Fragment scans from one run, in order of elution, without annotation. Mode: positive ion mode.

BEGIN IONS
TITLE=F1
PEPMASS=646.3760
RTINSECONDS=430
107.9660 122
133.0838 184
146.9814 159
184.0755 165
205.0630 134
236.9265 109
264.2784 140
289.1579 131
292.7188 84
307.1141 134
340.9901 94
342.8964 103
356.9193 137
381.2871 128
397.2675 172
397.3191 115
429.2760 184
463.3344 269
464.3282 190
464.3571 115
464.8559 119
466.8533 122
473.2954 125
484.9043 128
487.2166 100
492.3786 128
515.1447 97
519.5082 69
520.5021 84
587.3348 999
588.3289 244
588.4881 72
589.3318 131
592.4052 140
615.4742 81
643.3632 109
END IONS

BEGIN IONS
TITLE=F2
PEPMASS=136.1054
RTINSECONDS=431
91.0570 126
92.0472 179
103.0521 216
106.0642 295
108.0778 176
116.9248 153
120.0804 196
121.0867 999
122.0894 189
131.0962 116
133.0907 126
134.0958 285
END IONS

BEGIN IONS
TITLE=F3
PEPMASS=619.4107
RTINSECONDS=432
121.0867 744
184.0753 999
192.0060 569
200.9461 686
219.0240 662
255.1131 511
261.9255 511
262.9217 372
264.9198 453
267.1986 581
298.9147 383
310.2160 372
315.0827 372
318.1920 476
319.2152 546
322.8882 442
323.1528 639
330.9158 465
336.1277 546
338.9687 476
339.2363 442
349.1571 651
350.8997 534
354.8625 383
356.9011 604
389.8968 500
418.8101 593
419.2582 523
419.8249 383
444.8872 442
461.2336 395
482.3665 523
493.3470 465
507.8224 418
544.8083 511
599.2070 465
END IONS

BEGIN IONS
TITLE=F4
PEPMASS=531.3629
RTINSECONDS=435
158.9695 762
165.1203 678
166.0833 559
184.0815 288
194.9350 813
209.0816 796
222.9354 711
237.1049 897
265.2799 999
278.1054 864
282.9152 542
289.1521 678
293.2001 610
324.8909 542
325.1420 965
332.2173 711
339.1525 627
342.8976 660
350.8630 660
371.1670 745
371.2590 423
383.2183 779
427.3540 830
439.2390 830
445.3666 559
446.8378 339
459.2448 914
469.3264 559
474.2846 593
523.4092 406
529.3038 728
529.3425 711
END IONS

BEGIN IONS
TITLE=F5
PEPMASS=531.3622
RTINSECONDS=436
97.1003 584
111.1199 661
129.0742 636
185.0793 740
244.9714 584
262.9211 960
269.0110 415
279.1919 584
288.9255 545
328.2068 519
330.9093 415
341.1090 402
345.1642 636
349.1058 571
352.8828 701
360.8984 350
369.7116 843
373.2367 311
378.7861 752
378.8403 558
378.9062 596
386.3102 337
389.8545 376
429.2776 558
470.1591 467
473.2985 999
514.2436 272
525.1457 675
528.8234 804
529.3224 272
529.7300 285
END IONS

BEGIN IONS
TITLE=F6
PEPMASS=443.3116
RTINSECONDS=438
105.0661 749
139.0898 999
141.0518 402
168.9344 554
170.9997 543
175.1600 641
189.0120 489
191.0063 641
236.9361 674
241.0743 739
244.9212 511
261.1596 489
265.1986 369
270.8973 402
279.0817 445
291.2129 445
313.1112 619
327.1795 326
330.2574 326
336.9384 250
359.2022 587
367.2621 369
388.8406 532
425.2372 282
441.2721 500
END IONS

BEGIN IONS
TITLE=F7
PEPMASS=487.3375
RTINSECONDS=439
123.0415 591
125.0585 618
189.0147 670
204.9523 644
221.1588 657
238.9192 644
243.9038 854
254.1066 486
264.7159 631
277.1534 631
280.8966 578
295.1864 644
306.9648 736
312.9105 631
315.1591 959
324.9407 526
332.8775 394
360.7882 407
364.7949 302
377.1527 776
378.8229 644
379.1729 381
411.3256 591
414.0789 578
414.7717 289
437.1888 618
444.3209 999
465.3891 657
467.2930 578
484.3664 604
END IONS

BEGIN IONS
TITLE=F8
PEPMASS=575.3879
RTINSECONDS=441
175.9540 488
183.0974 533
198.1185 666
200.9437 533
226.9592 666
238.0376 566
251.1337 677
267.0919 422
273.2088 577
279.1901 610
288.9154 444
291.0879 444
294.0460 610
304.9046 422
324.8911 400
326.9030 388
330.2001 533
330.8405 366
335.1805 422
338.3542 422
347.0489 710
371.1749 433
372.9062 466
385.1885 422
390.9674 544
392.9413 566
403.2295 355
425.8745 444
427.2267 588
446.3082 633
512.3094 411
512.7239 666
529.8354 422
555.8182 710
571.7950 999
573.4132 544
END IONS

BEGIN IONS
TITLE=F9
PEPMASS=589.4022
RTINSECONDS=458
140.0440 922
181.0770 907
188.9130 599
195.0955 969
216.9139 307
235.1346 661
237.9291 461
244.9672 615
252.8796 645
255.1221 569
298.9243 999
300.9372 446
301.9392 599
305.1431 722
331.1794 538
338.9093 553
343.2169 430
371.0889 261
377.2251 722
382.1850 323
391.3237 630
425.3223 507
439.3374 738
457.8409 430
475.1413 892
477.3389 953
491.3366 430
501.2768 400
522.3150 861
529.3933 446
531.3962 446
567.7307 430
586.3702 492
END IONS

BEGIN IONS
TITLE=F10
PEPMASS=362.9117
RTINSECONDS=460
76.0915 819
139.1130 930
145.1007 610
158.9680 638
181.0745 694
188.9186 597
196.0921 527
203.0673 832
205.1542 902
211.9280 569
223.1309 583
226.9520 999
241.0708 444
251.1990 527
264.1911 597
276.0309 444
280.1561 819
294.9363 708
302.8878 347
320.1792 652
331.0819 444
343.2504 722
345.2037 264
361.1732 333
361.2390 694
361.2716 472
END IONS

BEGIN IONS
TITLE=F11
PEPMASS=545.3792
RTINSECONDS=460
123.0416 276
135.0026 999
184.0762 670
207.0664 315
212.0909 670
260.9253 617
267.1471 881
279.1486 237
287.1185 263
324.1811 473
330.9056 591
341.1788 276
347.1414 697
371.1863 237
373.3828 223
377.2421 526
396.8407 578
407.1553 526
425.4842 723
437.1728 605
444.2292 513
448.9396 329
463.3227 368
487.3150 605
487.3765 565
493.1756 486
502.8218 644
503.0048 237
503.3218 605
507.3796 263
528.9652 355
543.3747 578
543.5281 789
END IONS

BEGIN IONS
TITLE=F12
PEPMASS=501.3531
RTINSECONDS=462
157.0156 851
158.9587 999
177.0986 688
205.1574 311
220.9339 475
226.9527 606
259.9549 622
313.1711 884
347.0296 491
360.7957 671
387.2058 786
391.1988 688
399.1627 589
419.8740 442
421.1473 851
441.1007 671
457.3658 917
463.1891 622
463.2962 704
499.3551 950
END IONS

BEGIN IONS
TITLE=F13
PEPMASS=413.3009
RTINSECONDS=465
137.1460 484
140.9594 749
168.0609 796
198.0428 640
207.1144 890
217.1017 421
227.1113 718
258.2215 858
267.9145 999
270.7527 593
275.0959 484
291.2159 874
295.1927 609
301.1343 687
313.2163 687
327.1826 983
337.1935 593
341.2181 593
363.2488 359
397.2082 999
410.3003 515
END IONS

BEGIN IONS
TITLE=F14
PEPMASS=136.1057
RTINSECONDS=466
92.0527 127
102.0482 140
106.0614 134
108.0796 137
118.0939 170
120.0817 426
121.0859 999
122.0901 160
122.1244 63
134.0969 147
136.1092 256
END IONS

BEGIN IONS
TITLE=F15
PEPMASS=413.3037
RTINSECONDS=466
99.9840 999
109.1041 508
150.1247 694
181.0849 863
209.0776 660
210.9205 643
217.1013 965
229.2151 677
230.0837 779
233.0880 559
233.2278 762
275.2406 762
279.2269 576
289.1303 745
304.7847 796
313.2058 813
333.2939 626
347.1989 847
362.1072 965
371.1383 593
407.0888 508
409.9528 491
END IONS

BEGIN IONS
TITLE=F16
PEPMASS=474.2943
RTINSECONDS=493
110.0585 437
124.9538 492
149.0565 414
153.0507 226
169.0790 328
171.0619 258
190.0336 211
200.9522 819
226.9674 406
243.0184 414
263.0796 172
270.9624 328
272.9119 382
284.9131 460
286.7131 507
305.2477 258
314.0764 359
318.6640 663
319.1154 328
338.8438 203
349.9270 351
363.1665 492
387.2836 312
387.3307 304
394.1916 460
407.2866 265
417.3366 421
431.1793 343
437.2880 328
454.1951 273
471.3234 382
471.3564 492
471.3969 500
472.2485 336
472.3753 999
472.5080 531
END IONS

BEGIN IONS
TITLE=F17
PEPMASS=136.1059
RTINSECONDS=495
94.0627 92
104.0483 96
106.0653 402
107.0661 106
107.0826 127
118.0626 127
120.0802 563
121.0884 999
122.0914 121
123.0940 113
134.0966 292
END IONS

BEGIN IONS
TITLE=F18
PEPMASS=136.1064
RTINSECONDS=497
91.0531 102
93.0675 92
103.0520 96
104.0463 75
106.0642 215
117.0538 60
118.0745 103
119.0719 119
120.0799 572
121.0878 999
122.0911 231
134.0961 205
134.1488 45
END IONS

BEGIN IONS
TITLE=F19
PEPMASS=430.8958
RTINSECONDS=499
90.9790 180
149.0222 141
156.9951 51
158.9624 498
159.1922 61
176.1459 151
205.1397 129
210.1727 67
213.1753 161
226.9505 999
227.9516 141
229.2032 212
235.1192 129
294.9496 286
295.0863 173
346.0986 154
366.8264 157
375.3140 170
389.3301 106
428.2335 151
428.3648 112
429.3085 129
END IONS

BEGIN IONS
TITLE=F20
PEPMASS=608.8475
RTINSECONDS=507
110.0379 153
119.0805 196
121.0869 144
133.0980 196
135.0036 141
158.9669 346
175.9512 147
185.0764 156
191.1743 160
197.0469 132
200.9505 999
201.0169 214
215.7701 135
226.9492 241
249.1819 180
251.0451 117
295.1319 132
305.0607 120
306.2472 184
310.9319 144
334.7030 135
336.9204 120
349.1873 162
360.8792 144
362.9199 132
377.2767 123
391.3043 184
423.2618 117
474.2758 126
539.3600 114
543.3886 138
567.8513 138
605.3456 138
606.3318 138
606.4837 129
607.2436 171
END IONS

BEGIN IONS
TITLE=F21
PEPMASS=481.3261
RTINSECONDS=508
125.0028 618
140.9571 345
174.0606 472
193.0912 409
203.0192 490
205.0888 300
217.0432 427
219.1005 336
229.1193 518
280.1530 354
281.2166 608
282.9313 236
290.1811 463
323.2314 345
341.2257 336
360.2512 490
390.3448 345
402.7888 182
413.2244 300
421.2572 427
421.3021 309
437.2341 336
441.2907 363
442.3426 281
445.3614 263
449.1030 472
463.2701 381
463.3364 291
464.3287 191
465.2383 345
475.0033 227
475.0380 218
479.3340 999
END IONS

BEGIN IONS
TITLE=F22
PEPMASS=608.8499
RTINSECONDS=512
135.0773 191
141.0682 120
158.9675 253
160.0826 106
161.0561 153
161.1015 147
169.0894 132
176.9660 115
200.9518 999
201.9487 144
226.9555 118
249.1531 150
250.1247 126
251.0573 141
258.1033 109
268.0678 118
305.9089 153
320.9027 144
334.9172 165
363.2377 103
397.1926 167
397.3076 165
417.3287 106
427.3407 118
430.9150 97
471.2631 167
509.3976 162
518.4977 112
519.3636 97
523.3307 97
538.3564 97
551.3215 123
574.4089 126
576.9014 115
589.7446 112
607.3495 129
END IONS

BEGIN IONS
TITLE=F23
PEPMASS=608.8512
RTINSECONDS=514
151.1049 131
165.0487 147
174.9496 304
178.0483 131
183.0973 183
184.0653 134
187.0773 162
200.9501 999
213.1007 111
226.9530 108
270.9796 162
277.2034 129
283.1831 124
318.1890 116
325.0308 167
333.2047 95
337.9295 113
343.8896 93
375.2617 100
385.2508 95
404.9095 103
408.2241 121
409.0287 170
421.2896 118
433.2119 100
451.9088 111
459.1808 90
503.3663 111
504.3446 98
527.4146 121
541.3495 95
543.4352 116
545.3901 108
545.4785 93
592.3345 95
605.4404 170
END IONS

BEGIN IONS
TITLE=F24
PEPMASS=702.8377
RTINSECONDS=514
107.0873 185
127.0383 225
208.1014 145
226.9516 999
227.9555 148
228.9422 222
249.1411 141
265.1114 155
273.0639 158
276.0912 182
294.8689 165
294.9367 282
319.1091 161
326.2267 188
343.2035 148
362.9267 340
391.3201 158
432.1894 178
472.9031 178
482.8221 158
497.2278 141
500.5127 138
501.3367 232
542.3409 145
569.2894 141
575.3790 172
578.4191 195
587.2644 175
587.3513 141
593.4103 175
615.3381 151
628.9093 138
657.3221 188
658.3328 148
659.3135 148
685.3359 145
END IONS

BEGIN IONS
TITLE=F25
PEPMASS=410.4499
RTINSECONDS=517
48.0383 415
113.1282 438
186.2237 999
191.1029 483
199.0748 505
215.0721 494
222.9355 415
242.2813 887
282.2328 539
297.1631 505
340.2274 943
392.0265 494
401.8597 247
408.4614 269
END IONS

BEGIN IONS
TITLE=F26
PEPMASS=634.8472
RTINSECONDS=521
141.1633 131
147.0810 79
158.9655 178
179.9149 84
189.1246 110
195.0742 121
209.0803 152
226.9511 999
227.0492 157
227.9558 92
271.1797 115
281.1141 129
315.2037 79
322.2493 84
349.2808 129
350.1666 160
351.2139 100
356.7969 165
362.9269 184
375.3199 100
393.2336 126
406.3288 105
420.3115 102
430.9000 123
491.3392 105
498.3473 84
499.3207 131
517.3808 115
531.2109 89
544.4012 129
549.4231 113
555.4151 92
619.4283 139
631.4179 131
631.4829 87
632.4392 275
END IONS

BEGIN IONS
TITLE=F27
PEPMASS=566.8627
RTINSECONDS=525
107.9664 150
128.0632 99
137.0950 159
158.9627 467
179.0295 136
191.1056 159
200.9436 153
226.9525 999
227.8353 71
235.1293 178
264.0269 122
291.1589 108
294.9337 187
299.2352 141
302.9302 102
362.9373 170
377.1878 127
391.3291 99
427.2757 91
430.2139 79
431.3415 167
432.2762 74
436.3199 127
453.3144 119
455.2954 113
476.9321 82
488.3653 122
489.3641 119
491.3473 119
499.2044 105
524.2108 88
545.3946 108
548.3919 133
549.2544 105
564.3616 170
565.3170 91
END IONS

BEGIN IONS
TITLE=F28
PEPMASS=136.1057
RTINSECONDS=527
93.0699 88
94.0671 94
105.0569 93
106.0657 187
107.0688 76
108.0782 85
118.0729 63
119.0763 58
120.0809 426
120.8638 50
121.0884 999
121.9470 43
121.9954 75
122.0921 172
133.0901 103
134.0938 360
END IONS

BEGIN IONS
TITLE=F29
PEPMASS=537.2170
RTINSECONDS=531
129.9870 128
193.0502 105
199.1029 44
200.9512 333
229.1199 105
262.9449 89
263.9333 133
291.1217 144
296.3334 114
299.2216 80
299.2974 136
305.2452 94
321.2352 155
329.2063 133
350.1663 108
386.2320 108
388.3312 64
401.2626 999
402.2651 161
402.4943 117
403.2733 103
404.7013 47
408.3046 117
447.3387 100
449.1294 144
481.3509 133
491.3784 75
492.3936 114
499.3247 75
517.3668 64
518.3631 111
520.3905 67
521.3262 105
535.3007 142
535.3541 386
END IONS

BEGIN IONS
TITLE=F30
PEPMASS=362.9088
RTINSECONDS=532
90.9795 265
158.9660 999
207.0290 127
226.9498 245
230.0576 183
231.0609 158
232.9373 112
360.3501 153
END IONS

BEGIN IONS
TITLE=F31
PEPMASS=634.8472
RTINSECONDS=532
91.9940 168
140.9574 118
158.9646 115
158.9836 146
161.0059 120
189.0806 103
197.0776 166
200.9520 115
204.1157 133
226.9514 999
227.9464 156
233.1196 118
235.1660 135
259.1408 110
278.2215 138
289.1148 108
317.1142 146
357.1461 123
362.9309 196
365.0918 113
375.2423 115
391.3213 115
401.2613 130
404.9253 153
407.2715 123
427.8765 141
493.3963 113
495.3035 143
532.3529 103
539.3785 103
542.8831 148
546.3665 113
569.3463 108
575.4504 103
589.2578 141
632.4496 105
END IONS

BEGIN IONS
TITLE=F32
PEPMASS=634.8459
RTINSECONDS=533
136.0855 158
158.9644 184
209.9715 120
226.9506 999
227.2767 111
227.9553 158
230.9337 108
263.1899 175
281.0869 175
296.9329 134
336.9276 105
351.1945 181
352.9122 108
354.4056 190
362.9232 131
365.2361 105
378.9134 99
402.2583 140
404.0205 93
405.3337 108
417.3456 120
428.8607 102
430.9074 120
449.3103 117
476.3756 146
489.3110 105
521.2302 143
533.4138 120
564.2289 140
567.2631 96
567.3342 111
574.4241 105
576.4482 105
616.3747 143
631.4617 111
632.4973 120
END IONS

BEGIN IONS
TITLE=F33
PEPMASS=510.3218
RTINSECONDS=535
143.0676 529
145.0813 529
183.0426 372
185.0513 490
200.9512 999
205.0798 402
226.9580 441
237.1100 510
238.9062 597
239.9594 578
241.1694 470
244.0647 382
249.1086 362
251.0883 461
265.2529 588
270.1109 402
288.0824 431
335.1715 372
362.9450 461
366.3348 695
377.2868 402
379.1291 490
379.2841 362
379.9200 343
391.2016 412
391.2370 382
403.3114 441
429.3210 382
463.3334 362
469.2942 333
502.4760 441
507.3190 539
507.3548 539
508.3325 568
508.3729 372
508.5411 568
END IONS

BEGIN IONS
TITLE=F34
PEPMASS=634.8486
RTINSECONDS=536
165.0892 138
207.0630 116
218.1618 157
226.9503 999
294.9457 198
298.9077 132
322.1910 91
346.1697 91
353.0987 129
355.1944 138
362.9194 465
363.2074 151
363.9283 107
365.9053 163
401.3482 166
415.3186 223
422.4507 126
430.9166 396
431.0100 122
433.0287 141
439.3215 163
443.3225 132
449.3434 166
499.3071 129
514.3098 214
557.3707 101
564.3982 138
570.3000 94
575.2296 176
591.3647 113
619.4509 116
630.7058 94
631.3954 170
632.0861 97
632.3963 104
633.1672 126
END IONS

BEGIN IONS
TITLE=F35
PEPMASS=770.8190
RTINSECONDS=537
158.9649 162
184.0676 162
194.1074 153
208.2301 141
214.9461 138
226.9499 999
239.9845 156
240.0986 186
252.9718 171
288.9146 168
294.9502 138
357.1416 159
362.9304 303
362.9428 339
377.3455 141
392.3171 129
428.3327 126
428.9178 135
430.9161 303
459.3035 147
497.3686 150
498.9099 303
499.9329 126
501.2999 150
511.3083 186
518.5023 141
533.5004 132
580.3578 180
609.3825 159
633.4377 129
637.3004 171
641.5024 135
710.4219 129
711.4991 153
718.8171 132
768.5886 156
END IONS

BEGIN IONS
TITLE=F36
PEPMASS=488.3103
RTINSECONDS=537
158.9614 999
163.1034 358
171.0673 333
175.0361 435
200.9547 777
210.1444 504
216.9210 290
227.0966 512
267.1173 333
289.1550 222
290.1440 230
329.2526 572
339.1373 367
339.1850 418
342.0573 273
352.9083 333
361.2229 230
401.2927 358
419.3165 299
422.8029 265
428.3124 384
445.1937 307
472.4004 282
484.0772 324
484.1823 282
485.2514 384
485.3718 469
485.7206 299
486.2944 367
486.3116 290
486.5148 333
END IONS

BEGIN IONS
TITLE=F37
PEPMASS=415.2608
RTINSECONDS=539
109.1003 823
129.9936 701
150.1270 912
172.9623 754
184.8760 438
191.0310 841
194.9931 438
195.0710 859
229.0503 789
229.1105 807
235.1657 999
377.1449 368
409.2697 684
412.2383 438
413.2774 894
END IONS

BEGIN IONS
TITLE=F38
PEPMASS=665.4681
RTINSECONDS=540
130.0021 187
137.0970 79
148.0114 938
166.0340 94
167.1128 104
199.1079 87
226.0777 80
226.9518 173
239.9628 89
249.1781 80
267.1300 99
283.1823 104
293.1345 92
300.2888 77
336.9211 80
363.9282 77
377.2989 90
391.3202 85
436.3022 85
437.1839 76
459.2963 108
463.3187 84
489.3585 84
493.3464 79
518.4929 94
540.4741 999
540.6581 94
541.4740 470
542.4749 269
558.4830 810
559.4877 312
577.3745 94
598.3541 87
662.4632 90
662.5298 82
663.4539 77
END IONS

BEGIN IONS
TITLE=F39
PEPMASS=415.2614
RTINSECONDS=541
107.0519 883
125.0567 604
131.0826 708
133.0999 708
135.1050 639
150.1300 999
151.1338 592
152.0674 383
155.1060 372
173.0301 488
189.0089 616
190.9868 267
191.0279 743
197.0883 801
213.1582 244
218.1264 488
226.9584 464
233.1888 511
290.2182 662
319.1224 360
384.3088 209
413.2820 569
END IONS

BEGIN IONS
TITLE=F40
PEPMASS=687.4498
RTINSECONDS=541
149.1318 337
169.9930 999
207.0943 305
219.0650 370
226.9513 428
236.9082 305
259.0921 298
262.9150 318
264.0618 383
279.1145 474
294.9389 318
303.1200 318
336.9305 506
345.1409 396
348.8741 331
362.9303 318
363.9282 331
389.3032 298
398.9037 370
400.9254 318
404.9029 415
415.2665 311
416.2703 298
416.8813 318
420.0528 415
449.3347 305
481.3743 331
500.4934 337
521.5381 434
533.3852 350
545.3746 363
575.3725 337
595.8836 311
653.8907 370
683.4075 402
685.4866 474
END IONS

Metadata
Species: Acropora yongei
Mass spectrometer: maXis
Preparation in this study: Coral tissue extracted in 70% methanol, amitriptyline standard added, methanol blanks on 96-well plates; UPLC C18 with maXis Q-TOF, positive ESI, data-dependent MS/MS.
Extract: 70% methanol
Method: C18 UPLC, positive ESI, maXis Q-TOF
Material: coral tissue extract
Title: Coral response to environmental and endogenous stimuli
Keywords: coral, bleaching, growth, ontogeny
